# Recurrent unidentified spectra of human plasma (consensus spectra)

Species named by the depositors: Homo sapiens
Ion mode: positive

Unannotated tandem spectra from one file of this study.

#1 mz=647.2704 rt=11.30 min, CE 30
548.2347 <8>
452.1777 <8>
434.1670 <8>
405.1437 <21>
388.1173 <38>
387.1338 <7>
372.1766 <10>
354.1658 <15>
341.1452 <5>
324.1192 <21>
260.1606 <8>
259.0749 <100>
258.1085 <20>
243.1339 <28>
242.1500 <27>
240.0980 <42>
231.0799 <5>
197.1284 <6>
195.0766 <58>
167.0817 <31>
147.0766 <20>
132.1021 <8>
129.0661 <13>
102.0552 <10>
101.0712 <14>
86.0967 <6>
84.0810 <5>
84.0447 <10>

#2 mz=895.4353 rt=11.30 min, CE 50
273.1197 <12>
268.1659 <9>
241.0823 <14>
240.1345 <22>
240.0983 <11>
225.1238 <17>
215.1394 <40>
213.0874 <10>
212.1034 <13>
211.1445 <11>
197.1288 <34>
195.0768 <13>
187.0717 <13>
185.0925 <10>
183.1496 <22>
167.0819 <9>
157.0975 <10>
129.1027 <100>
129.0663 <15>
115.0870 <8>
112.0874 <9>
102.0554 <23>
101.0714 <83>
86.0969 <63>
84.0812 <68>
84.0448 <94>
70.0656 <62>
56.0499 <9>

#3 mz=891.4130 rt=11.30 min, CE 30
691.2962 <59>
673.2862 <10>
627.2980 <34>
526.2506 <40>
481.1599 <30>
463.1491 <18>
445.1385 <10>
429.1986 <10>
406.1277 <16>
397.2082 <76>
369.2133 <23>
351.2024 <10>
316.1139 <25>
300.1555 <17>
298.1763 <20>
295.0961 <53>
280.1657 <32>
277.0855 <83>
268.1658 <41>
259.0750 <17>
213.0873 <20>
211.1444 <60>
187.0716 <31>
183.1495 <84>
166.0535 <83>
126.0552 <10>
86.0968 <29>
70.0655 <100>

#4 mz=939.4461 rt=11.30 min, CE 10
939.7792 <100>
939.4454 <65>

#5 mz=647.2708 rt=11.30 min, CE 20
647.2701 <13>
630.2456 <4>
629.2596 <16>
612.2327 <5>
566.2441 <4>
517.1624 <12>
516.1756 <100>
498.1649 <16>
488.1808 <12>
452.1771 <12>
406.1469 <4>
405.1438 <55>
389.2029 <18>
388.1172 <57>
372.1764 <32>
371.1925 <14>
360.1219 <4>
354.1663 <10>
324.1198 <6>
260.1606 <46>
259.0749 <71>
258.1086 <54>
243.1341 <13>
242.1501 <19>
240.0980 <27>
195.0766 <12>
147.0766 <5>
101.0712 <5>

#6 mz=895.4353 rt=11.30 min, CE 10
895.4348 <100>

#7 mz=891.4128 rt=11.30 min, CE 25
891.4117 <5>
726.3664 <6>
692.2990 <13>
691.2962 <100>
673.2853 <9>
627.2979 <19>
597.3240 <11>
579.3129 <6>
526.2505 <25>
484.2400 <5>
481.1599 <28>
463.1494 <8>
406.1280 <9>
397.2081 <29>
383.2657 <6>
316.1141 <7>
298.1764 <9>
295.0960 <27>
280.1658 <10>
277.0855 <23>
268.1658 <8>
211.1444 <13>
187.0715 <5>
186.0763 <5>
183.1494 <12>
166.0536 <22>
86.0969 <5>
70.0656 <18>

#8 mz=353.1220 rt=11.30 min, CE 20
353.1219 <99>
244.0580 <6>
234.1044 <5>
233.1009 <100>
190.9239 <5>
72.0809 <8>

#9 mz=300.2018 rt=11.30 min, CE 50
226.8934 <23>
208.8829 <13>
194.9038 <6>
182.9258 <4>
181.8957 <6>
180.8877 <10>
176.9380 <10>
164.9151 <4>
163.8849 <11>
158.9273 <4>
106.0645 <100>
93.0567 <21>
89.0591 <83>
84.9590 <12>
81.0691 <5>
72.0800 <4>
67.0535 <4>
57.0691 <8>
56.9640 <30>
55.9336 <6>
55.0534 <6>

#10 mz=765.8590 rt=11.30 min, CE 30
765.8580 <5>
752.2875 <7>
688.2889 <6>
570.2962 <6>
569.2929 <25>
566.2237 <4>
551.2818 <7>
541.2976 <11>
483.2638 <7>
482.2608 <41>
465.2538 <6>
464.2502 <34>
456.2089 <18>
454.2659 <13>
438.1992 <10>
437.1809 <6>
373.1836 <4>
369.1771 <12>
351.1660 <5>
171.1130 <6>
130.1058 <5>
129.1025 <100>
86.0968 <7>
84.0811 <20>

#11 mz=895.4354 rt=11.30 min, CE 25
895.4350 <100>
886.9305 <14>
886.4294 <16>
863.9371 <26>
863.4359 <31>
828.4461 <11>
752.2871 <7>
741.4136 <23>
723.4028 <11>
645.8211 <10>
628.3297 <9>
566.2240 <8>
500.2350 <20>
482.2249 <11>
437.1805 <12>
386.2035 <8>
371.1927 <26>
368.1930 <7>
353.1821 <32>
258.1448 <9>
258.1087 <27>
243.1342 <7>
241.0823 <7>
240.1345 <15>
225.1236 <10>
215.1393 <12>
129.1026 <21>
101.0714 <35>

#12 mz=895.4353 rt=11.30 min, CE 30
741.4140 <17>
723.4035 <17>
500.2351 <18>
482.2243 <14>
437.1800 <12>
386.2037 <11>
373.1829 <13>
371.1927 <42>
369.1753 <8>
368.1931 <16>
354.1860 <8>
353.1821 <64>
258.1446 <16>
258.1087 <54>
243.1342 <16>
242.1502 <17>
241.0822 <20>
240.1345 <45>
240.0982 <10>
230.1138 <8>
225.1237 <30>
215.1393 <43>
197.1287 <18>
129.1026 <76>
101.0713 <100>
86.0968 <11>
84.0812 <20>
84.0448 <24>

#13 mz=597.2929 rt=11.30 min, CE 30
566.2239 <10>
502.2253 <5>
482.2219 <8>
481.7161 <9>
454.2473 <4>
437.1812 <8>
373.1833 <4>
353.1821 <12>
258.1087 <6>
243.1341 <7>
240.1344 <4>
225.1236 <10>
216.1428 <4>
215.1392 <41>
211.1443 <6>
197.1287 <18>
187.0716 <7>
183.1494 <17>
159.0767 <5>
129.1025 <11>
115.0869 <4>
102.0553 <12>
101.0712 <15>
86.0967 <34>
84.0811 <5>
84.0447 <10>
70.0655 <100>
60.0447 <6>

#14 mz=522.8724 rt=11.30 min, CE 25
519.4703 <7>
452.5064 <6>
452.2552 <7>
344.1273 <6>
244.1287 <21>
243.1335 <7>
240.1343 <8>
231.0974 <13>
226.1184 <46>
215.1388 <20>
213.0868 <12>
209.0918 <13>
201.0868 <14>
173.0918 <14>
130.0496 <45>
129.1020 <100>
120.0652 <18>
112.0390 <7>
104.0526 <74>
102.0547 <73>
86.0962 <31>
84.0805 <18>
84.0442 <11>
74.0598 <8>
70.0649 <17>
61.0104 <12>
60.0441 <98>
56.0492 <40>

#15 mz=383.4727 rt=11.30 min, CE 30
375.2354 <4>
373.2090 <4>
350.2290 <11>
343.1818 <9>
329.1844 <9>
295.1439 <7>
285.1343 <6>
267.1488 <14>
254.1607 <33>
227.1133 <7>
226.1544 <6>
196.1135 <5>
195.1121 <14>
187.1076 <8>
182.1154 <6>
174.1179 <11>
129.1013 <22>
121.0831 <8>
120.0798 <100>
110.0702 <21>
86.0953 <4>
84.0797 <13>
72.0796 <7>
70.0640 <59>

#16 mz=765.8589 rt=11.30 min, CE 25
765.8583 <100>
752.2864 <12>
734.8636 <7>
734.3604 <21>
733.8592 <28>
688.2898 <3>
570.2962 <11>
569.2927 <52>
566.2233 <8>
551.2820 <13>
542.3019 <3>
541.2974 <12>
483.2645 <10>
482.2608 <57>
465.2537 <6>
464.2503 <30>
457.2135 <3>
456.2090 <18>
454.2658 <13>
438.1990 <9>
437.1811 <11>
373.1829 <3>
369.1768 <14>
290.1464 <3>
130.1058 <3>
129.1025 <69>
86.0966 <4>
84.0811 <11>

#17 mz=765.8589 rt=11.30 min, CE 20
765.8583 <100>
756.8525 <1>
752.2871 <1>
734.8619 <1>
734.3605 <5>
733.8596 <7>
570.2951 <1>
569.2930 <6>
566.2230 <1>
551.2824 <1>
541.2983 <1>
483.2643 <1>
482.2608 <5>
464.2497 <1>
456.2090 <1>
437.1815 <2>
369.1773 <1>
204.0866 <1>
186.0759 <1>
129.1024 <4>
80.9480 <1>

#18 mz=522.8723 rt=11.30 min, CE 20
522.8724 <48>
519.8721 <13>
519.6709 <23>
519.4708 <32>
519.2701 <24>
514.8708 <11>
514.6709 <13>
514.4705 <12>
475.0192 <10>
474.7683 <24>
474.5177 <21>
452.5065 <14>
452.2555 <15>
394.1682 <9>
244.1288 <18>
226.1184 <27>
201.0869 <11>
130.0496 <74>
129.1020 <34>
120.0652 <10>
112.0389 <8>
104.0526 <97>
102.0547 <93>
86.0962 <17>
84.0440 <10>
61.0103 <11>
60.0442 <100>
56.0493 <41>

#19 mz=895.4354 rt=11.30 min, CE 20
895.4349 <100>
887.4304 <3>
886.9306 <6>
886.4299 <8>
864.4381 <2>
863.9373 <7>
863.4363 <8>
837.9204 <1>
828.4457 <2>
774.8737 <1>
774.3719 <1>
752.2869 <1>
741.4137 <5>
723.4022 <1>
645.8219 <1>
628.3301 <2>
566.2241 <2>
500.2349 <3>
482.2251 <1>
437.1815 <3>
386.2038 <1>
371.1925 <3>
353.1821 <3>
258.1447 <1>
258.1086 <2>
240.1343 <1>
129.1025 <1>
101.0713 <2>

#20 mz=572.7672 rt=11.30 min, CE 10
572.7668 <57>
564.2619 <5>
563.7618 <8>
523.2397 <6>
490.7290 <16>
490.2273 <36>
425.7060 <7>
425.1745 <6>
424.1714 <35>
406.1608 <7>
296.1323 <7>
295.1289 <53>
277.1184 <21>
259.0925 <9>
167.0897 <8>
166.0864 <100>
120.0810 <15>
102.0551 <6>

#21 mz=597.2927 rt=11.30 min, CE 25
566.2239 <16>
482.2189 <17>
481.7160 <33>
463.2531 <5>
454.7494 <5>
454.2478 <11>
445.2426 <7>
437.1813 <10>
405.7212 <9>
396.7157 <8>
353.1820 <14>
258.1086 <5>
243.1341 <13>
225.1236 <12>
215.1392 <45>
211.1443 <7>
197.1286 <16>
187.0715 <10>
183.1494 <14>
159.0767 <5>
129.1025 <5>
115.0868 <5>
102.0553 <12>
101.0713 <14>
86.0968 <29>
84.0447 <7>
70.0654 <100>
60.0448 <6>

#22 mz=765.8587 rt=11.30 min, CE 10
765.8582 <100>
765.3323 <1>

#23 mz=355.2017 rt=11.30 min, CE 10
355.2014 <100>
350.9684 <2>
349.9858 <1>
332.9581 <2>
331.9748 <1>
331.9158 <2>
331.1179 <1>
314.1106 <1>
313.1069 <2>
175.0341 <1>

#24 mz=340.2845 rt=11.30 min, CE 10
340.2845 <100>
294.9651 <1>
276.9543 <1>

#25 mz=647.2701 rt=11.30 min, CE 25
548.2352 <7>
517.1610 <5>
516.1757 <24>
498.1647 <8>
452.1775 <13>
434.1665 <7>
405.1437 <49>
389.2028 <6>
388.1170 <54>
387.1340 <7>
372.1761 <22>
371.1924 <9>
360.1221 <5>
354.1658 <16>
324.1190 <14>
260.1605 <23>
259.0748 <100>
258.1085 <44>
243.1340 <23>
242.1500 <28>
240.0980 <43>
195.0765 <34>
167.0817 <16>
147.0765 <13>
132.1019 <5>
129.1025 <5>
129.0660 <5>
101.0712 <10>

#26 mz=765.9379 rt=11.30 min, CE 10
765.9373 <100>
175.0311 <1>

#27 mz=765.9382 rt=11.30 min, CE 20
765.9374 <100>
757.9297 <1>
757.4280 <1>
756.9308 <1>
635.0991 <2>
175.0316 <3>

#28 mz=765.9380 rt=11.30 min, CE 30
765.9375 <100>
758.4270 <5>
757.9273 <17>
757.4278 <24>
756.9324 <13>
736.4153 <3>
716.9054 <6>
716.4039 <10>
708.3931 <2>
707.8936 <4>
707.3985 <3>
651.8571 <2>
651.3551 <7>
650.8556 <9>
642.8445 <3>
642.3431 <5>
639.8619 <2>
639.3603 <2>
635.1001 <4>
629.8466 <2>
254.1590 <6>
237.1323 <2>
235.1167 <3>
226.1525 <2>
175.0316 <11>
157.1058 <14>
112.0842 <6>
70.0624 <7>

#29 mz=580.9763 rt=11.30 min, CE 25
580.9764 <30>
575.6346 <11>
549.7911 <11>
549.2906 <15>
530.3037 <26>
493.2495 <36>
492.7481 <67>
484.2369 <13>
443.2487 <11>
437.2319 <17>
434.2429 <12>
429.2208 <20>
428.7190 <43>
415.2230 <12>
414.7216 <23>
372.6784 <31>
372.1771 <73>
358.1794 <18>
336.6581 <34>
242.1499 <19>
173.0557 <14>
132.1019 <14>
129.1023 <17>
120.0808 <38>
101.0710 <37>
86.0965 <100>
84.0444 <12>
70.0287 <12>

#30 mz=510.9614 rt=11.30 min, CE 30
510.9609 <58>
478.2725 <12>
477.9382 <13>
474.3030 <16>
423.7630 <8>
416.7156 <8>
403.2200 <6>
402.7184 <12>
391.2195 <16>
350.7298 <17>
350.2284 <50>
343.6827 <11>
343.1813 <28>
329.6853 <10>
329.1838 <24>
300.6943 <5>
270.1484 <7>
267.1483 <4>
254.1600 <11>
226.1539 <8>
175.0327 <6>
129.1007 <10>
121.0825 <8>
120.0792 <100>
70.0634 <23>
60.0539 <5>

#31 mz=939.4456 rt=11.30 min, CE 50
399.1978 <10>
268.1647 <11>
256.0920 <9>
240.1696 <5>
217.0807 <6>
216.0970 <7>
201.0861 <6>
199.0704 <13>
185.1275 <6>
181.0599 <9>
176.1170 <6>
171.1118 <6>
171.0755 <6>
155.0805 <27>
145.0597 <10>
143.1169 <10>
129.1011 <20>
127.0491 <10>
120.0797 <38>
117.0648 <7>
110.0702 <100>
102.0539 <33>
99.0543 <6>
93.0437 <6>
86.0954 <45>
84.0797 <21>
84.0433 <17>
70.0657 <20>

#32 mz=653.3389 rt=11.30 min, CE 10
653.5891 <100>
653.3387 <71>

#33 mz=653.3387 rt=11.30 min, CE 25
653.3387 <75>
649.5863 <5>
649.3369 <10>
649.0864 <10>
648.8356 <8>
624.0757 <6>
531.8294 <5>
484.9504 <5>
467.7814 <6>
373.1714 <5>
355.1602 <8>
244.1289 <24>
240.1340 <4>
231.0972 <11>
226.1185 <27>
213.0864 <8>
130.1051 <5>
130.0494 <5>
129.1020 <100>
120.0652 <18>
104.0524 <8>
102.0547 <23>
86.0962 <37>
84.0805 <10>
84.0440 <6>
74.0598 <5>
70.0647 <8>

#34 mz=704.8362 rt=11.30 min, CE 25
701.0856 <17>
700.8349 <31>
700.5835 <49>
700.3334 <37>
696.3322 <17>
696.0800 <19>
664.8209 <15>
664.5705 <19>
584.2997 <13>
516.2709 <17>
515.7686 <33>
416.2238 <26>
400.1447 <14>
361.1335 <28>
343.1233 <18>
341.1802 <16>
274.1012 <31>
256.0906 <92>
217.0796 <36>
199.0690 <21>
189.0847 <13>
145.0582 <100>
127.0475 <64>
117.0631 <51>
110.0685 <24>
102.0522 <71>
99.0525 <29>
86.0935 <16>

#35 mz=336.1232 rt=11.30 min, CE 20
331.1175 <33>
314.1104 <7>
313.1070 <100>
295.0964 <9>

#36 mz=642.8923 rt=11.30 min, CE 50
342.2026 <5>
197.1284 <9>
196.1445 <11>
172.0967 <31>
171.1127 <38>
155.0897 <5>
154.0862 <100>
153.1022 <10>

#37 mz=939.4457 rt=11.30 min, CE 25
939.4450 <100>
934.1105 <10>
894.9035 <9>
894.4038 <15>
893.9019 <23>
880.4074 <10>
879.9047 <12>
848.7464 <14>
584.7980 <19>
584.2963 <36>
575.2911 <11>
563.2911 <16>
531.2398 <16>
516.2696 <14>
515.7672 <31>
513.2274 <21>
503.2432 <18>
418.1541 <21>
416.2220 <10>
400.1435 <15>
361.1316 <10>
274.1001 <10>
256.0894 <21>
175.0302 <24>
145.0565 <12>
127.0460 <10>
110.0670 <43>
102.0505 <10>

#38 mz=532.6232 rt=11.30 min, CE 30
532.6223 <99>
509.7683 <8>
506.2721 <8>
482.2790 <11>
481.2765 <53>
474.1090 <8>
473.1067 <18>
463.2662 <18>
453.2812 <12>
446.7237 <5>
446.2229 <24>
445.7211 <59>
436.7161 <8>
402.2417 <9>
368.1920 <14>
359.2028 <6>
298.1381 <7>
227.1568 <5>
227.1010 <16>
226.1536 <55>
200.1377 <11>
199.1060 <12>
175.0326 <33>
130.1038 <6>
129.1005 <100>
86.0943 <6>
84.0788 <15>
70.0633 <53>

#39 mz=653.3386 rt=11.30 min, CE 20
653.3389 <100>
649.3361 <3>
649.0861 <6>
648.8371 <1>
646.5904 <1>
592.5722 <1>
531.8314 <1>
484.9504 <1>
456.5494 <1>
424.2664 <1>
313.7610 <1>
244.1281 <1>
226.1178 <2>
189.2283 <1>
129.1018 <8>
120.0650 <3>
86.0960 <2>
71.9375 <1>

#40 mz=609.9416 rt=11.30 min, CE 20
609.9412 <100>
604.6038 <4>
604.2724 <7>
603.9379 <11>
589.2756 <2>
588.9428 <5>
588.6091 <6>
571.9338 <2>
571.5998 <4>
482.2247 <3>
353.1822 <1>
258.1089 <1>
215.1393 <1>
178.2315 <1>
129.1024 <2>

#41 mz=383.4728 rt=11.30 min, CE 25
295.1444 <6>
285.1347 <5>
267.1492 <13>
254.1612 <34>
227.1137 <5>
226.1549 <5>
195.1126 <12>
187.1083 <5>
174.1187 <7>
129.1021 <28>
121.0841 <8>
120.0807 <100>
110.0712 <24>
86.0964 <5>
84.0807 <14>
72.0807 <9>
70.0651 <74>
60.0556 <5>

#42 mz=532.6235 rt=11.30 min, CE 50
481.2767 <4>
393.0540 <4>
272.1707 <4>
255.1440 <15>
227.1014 <8>
226.1538 <11>
207.1479 <4>
200.1379 <6>
199.1063 <7>
176.0360 <4>
175.1175 <5>
175.0327 <34>
140.0800 <4>
130.1038 <6>
129.1007 <100>
120.0792 <13>
115.0847 <5>
86.0946 <6>
84.0791 <46>
70.0634 <86>

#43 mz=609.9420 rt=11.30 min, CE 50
373.1833 <7>
369.1883 <8>
273.1194 <7>
258.1563 <8>
240.1345 <7>
225.1237 <8>
223.1193 <6>
215.1391 <35>
197.1286 <23>
175.1192 <10>
170.1178 <7>
158.0924 <6>
141.0661 <9>
129.1025 <31>
129.0661 <13>
115.0868 <12>
113.0711 <9>
112.0872 <22>
110.0715 <9>
102.0553 <42>
101.0713 <43>
100.0871 <8>
87.0795 <11>
86.0968 <100>
84.0811 <25>
84.0447 <82>
70.0655 <65>
56.0498 <11>

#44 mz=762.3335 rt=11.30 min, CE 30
675.3035 <8>
613.2835 <6>
526.2512 <6>
484.2401 <25>
466.2305 <11>
456.2445 <11>
397.2088 <15>
355.1975 <29>
316.1141 <11>
300.1559 <9>
298.1763 <35>
280.1659 <38>
279.1010 <11>
268.1657 <12>
261.0906 <30>
211.1442 <20>
187.0714 <27>
185.0922 <78>
184.0736 <58>
183.1494 <22>
171.1130 <9>
159.0767 <7>
157.0973 <62>
150.0585 <15>
110.0714 <5>
102.0551 <6>
86.0968 <100>
70.0655 <41>

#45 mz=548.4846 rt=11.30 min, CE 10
548.4841 <100>
513.1972 <1>
500.3991 <1>
438.7956 <1>
432.6633 <1>
319.2272 <1>
315.3669 <1>
268.3166 <1>
222.9320 <1>
187.0458 <1>
131.1414 <1>
86.0961 <1>
56.9616 <1>

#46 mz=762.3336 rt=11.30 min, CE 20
762.3333 <100>
675.3014 <3>
614.2877 <5>
613.2825 <26>
595.2715 <4>
585.2882 <2>
578.2491 <5>
485.2419 <4>
484.2403 <36>
466.2292 <5>
465.1653 <6>
456.2447 <4>
447.1536 <2>
429.1982 <2>
397.2079 <2>
355.1975 <9>
316.1145 <5>
298.1762 <18>
280.1661 <2>
279.1010 <5>
261.0905 <3>
187.0715 <1>
185.0923 <7>
185.0770 <3>
184.0736 <21>
157.0975 <4>
86.0969 <10>
80.9481 <2>

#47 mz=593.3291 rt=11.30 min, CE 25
511.6110 <4>
506.5998 <5>
506.2675 <6>
505.9333 <5>
482.7553 <6>
245.1857 <8>
175.0341 <8>
132.1019 <52>
87.0995 <5>
86.0965 <100>
60.0444 <7>
57.0700 <17>

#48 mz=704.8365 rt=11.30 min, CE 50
416.2247 <5>
399.1981 <8>
268.1651 <7>
256.0924 <6>
216.0974 <5>
199.0709 <11>
189.0865 <6>
181.0603 <8>
176.1066 <5>
171.0759 <7>
155.0810 <19>
145.0602 <9>
143.1174 <13>
129.1017 <16>
127.0497 <15>
126.0544 <8>
120.0803 <45>
117.0653 <12>
110.0708 <100>
102.0545 <44>
99.0548 <18>
86.0959 <55>
84.0803 <14>
84.0439 <29>
83.0599 <7>
70.0646 <29>
69.0442 <11>
60.0439 <13>

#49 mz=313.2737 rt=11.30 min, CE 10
313.2736 <100>
295.2264 <2>
290.9858 <1>
289.9251 <1>
272.8759 <3>
271.9164 <3>
266.9109 <5>
248.9005 <28>
230.8898 <15>
91.0542 <2>

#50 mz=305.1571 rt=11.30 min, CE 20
305.1569 <100>
175.0341 <3>

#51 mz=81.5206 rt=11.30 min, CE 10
79.0179 <38>
56.9648 <100>
